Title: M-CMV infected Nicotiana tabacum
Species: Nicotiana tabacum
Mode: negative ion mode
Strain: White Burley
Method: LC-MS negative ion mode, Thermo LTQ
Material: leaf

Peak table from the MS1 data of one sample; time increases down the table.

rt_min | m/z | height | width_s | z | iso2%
6.06 | 916.7 | 2.1e3 | 5 | - | -
6.06 | 416.5 | 2.0e3 | 2 | - | -
6.06 | 393.2 | 2.0e3 | 4 | - | -
6.06 | 182.2 | 1.6e3 | 7 | - | -
6.06 | 228.3 | 1.3e3 | 10 | - | -
6.06 | 96.2 | 1.3e3 | 4 | - | -
6.06 | 479.5 | 1.3e3 | 8 | - | -
6.06 | 513.4 | 1.2e3 | 9 | - | -
6.06 | 693.5 | 1.0e3 | 8 | - | -
6.06 | 781.6 | 9.6e2 | 6 | - | -
6.06 | 385.4 | 8.0e2 | 3 | - | -
6.06 | 394.4 | 1.7e3 | 4 | - | -
6.06 | 298.4 | 1.7e3 | 2 | - | -
6.06 | 365.4 | 9.1e2 | 4 | - | -
6.07 | 858.9 | 4.1e3 | 2 | - | -
6.07 | 710.6 | 3.0e3 | 9 | - | -
6.07 | 282.5 | 2.8e3 | 8 | - | -
6.07 | 452.6 | 2.3e3 | 2 | - | -
6.07 | 484.9 | 1.7e3 | 4 | - | -
6.07 | 959.4 | 1.0e3 | 7 | - | -
6.07 | 979.2 | 1.0e3 | 3 | - | -
6.07 | 377.4 | 8.2e2 | 4 | - | -
6.07 | 413.5 | 7.9e2 | 4 | - | -
6.07 | 850.6 | 6.2e2 | 4 | - | -
6.08 | 355.0 | 3.0e3 | 2 | - | -
6.08 | 730.9 | 2.3e3 | 12 | - | -
6.08 | 901.6 | 1.5e3 | 3 | - | -
6.08 | 599.5 | 1.2e3 | 2 | - | -
6.08 | 694.6 | 1.1e3 | 4 | - | -
6.08 | 441.5 | 1.0e3 | 9 | - | -
6.09 | 665.8 | 2.9e3 | 6 | - | -
6.09 | 650.7 | 1.7e3 | 5 | - | -
6.09 | 267.3 | 1.1e3 | 5 | - | -
6.09 | 233.3 | 1.1e3 | 7 | - | -
6.09 | 547.6 | 9.8e2 | 8 | - | -
6.09 | 684.7 | 8.9e2 | 6 | - | -
6.10 | 352.4 | 2.3e3 | 4 | - | -
6.10 | 911.4 | 2.1e3 | 5 | - | -
6.10 | 623.2 | 2.0e3 | 2 | - | -
6.10 | 655.8 | 1.8e3 | 12 | - | -
6.10 | 921.7 | 1.2e3 | 13 | - | -
6.10 | 382.6 | 1.0e3 | 9 | - | -
6.10 | 232.2 | 9.5e2 | 4 | - | -
6.10 | 741.7 | 7.7e2 | 3 | - | -
6.10 | 842.3 | 5.8e2 | 4 | - | -
6.10 | 951.5 | 1.9e3 | 8 | - | -
6.10 | 957.7 | 1.7e3 | 10 | - | -
6.10 | 966.8 | 1.5e3 | 4 | - | -
6.10 | 767.6 | 1.1e3 | 6 | - | -
6.10 | 507.7 | 1.0e3 | 4 | - | -
6.10 | 464.5 | 9.0e2 | 3 | - | -
6.11 | 651.6 | 2.2e3 | 6 | - | -
6.11 | 757.7 | 1.9e3 | 19 | - | -
6.11 | 611.4 | 1.2e3 | 5 | - | -
6.11 | 982.5 | 1.1e3 | 3 | - | -
6.11 | 624.7 | 1.1e3 | 4 | - | -
6.11 | 188.2 | 6.8e2 | 5 | - | -
6.12 | 409.5 | 3.5e3 | 5 | 1 | -
6.12 | 641.7 | 2.9e3 | 9 | 1 | -
6.12 | 663.8 | 1.9e3 | 5 | - | -
6.12 | 676.9 | 1.5e3 | 4 | - | -
6.12 | 825.7 | 1.5e3 | 8 | - | -
6.12 | 965.4 | 1.5e3 | 5 | - | -
6.12 | 623.7 | 1.4e3 | 3 | - | -
6.12 | 704.7 | 1.3e3 | 4 | - | -
6.12 | 900.5 | 1.3e3 | 6 | - | -
6.12 | 908.5 | 1.3e3 | 9 | - | -
6.12 | 326.6 | 1.1e3 | 3 | - | -
6.12 | 434.6 | 9.9e2 | 5 | - | -
6.12 | 509.6 | 9.8e2 | 4 | - | -
6.12 | 465.6 | 9.4e2 | 4 | - | -
6.12 | 209.2 | 9.1e2 | 4 | - | -
6.12 | 997.8 | 8.6e2 | 4 | - | -
6.12 | 953.6 | 2.4e3 | 10 | - | -
6.12 | 935.2 | 2.2e3 | 4 | - | -
6.12 | 852.7 | 2.2e3 | 8 | - | -
6.12 | 910.9 | 1.8e3 | 2 | - | -
6.12 | 912.3 | 1.7e3 | 7 | - | -
6.12 | 94.0 | 1.7e3 | 22 | - | -
6.12 | 979.4 | 1.6e3 | 7 | - | -
6.12 | 394.1 | 1.4e3 | 6 | - | -
6.12 | 449.6 | 1.2e3 | 8 | - | -
6.12 | 706.7 | 9.5e2 | 11 | - | -
6.12 | 899.3 | 9.3e2 | 9 | - | -
6.12 | 671.4 | 8.0e2 | 4 | - | -
6.12 | 973.9 | 6.6e2 | 4 | - | -
6.13 | 876.7 | 4.7e3 | 3 | 1 | -
6.13 | 90.4 | 3.8e3 | 3 | - | -
6.13 | 889.4 | 3.3e3 | 6 | - | -
6.13 | 954.7 | 3.1e3 | 21 | - | -
6.13 | 853.6 | 2.9e3 | 4 | 1 | -
6.13 | 134.2 | 2.8e3 | 6 | - | -
6.13 | 577.6 | 1.5e3 | 9 | - | -
6.13 | 278.4 | 1.4e3 | 8 | - | -
6.13 | 771.7 | 1.2e3 | 7 | - | -
6.14 | 870.6 | 3.1e3 | 6 | - | -
6.14 | 987.9 | 3.1e3 | 3 | 1 | -
6.14 | 643.5 | 2.3e3 | 3 | - | -
6.14 | 850.8 | 1.0e3 | 9 | - | -
6.14 | 999.5 | 9.3e2 | 3 | - | -
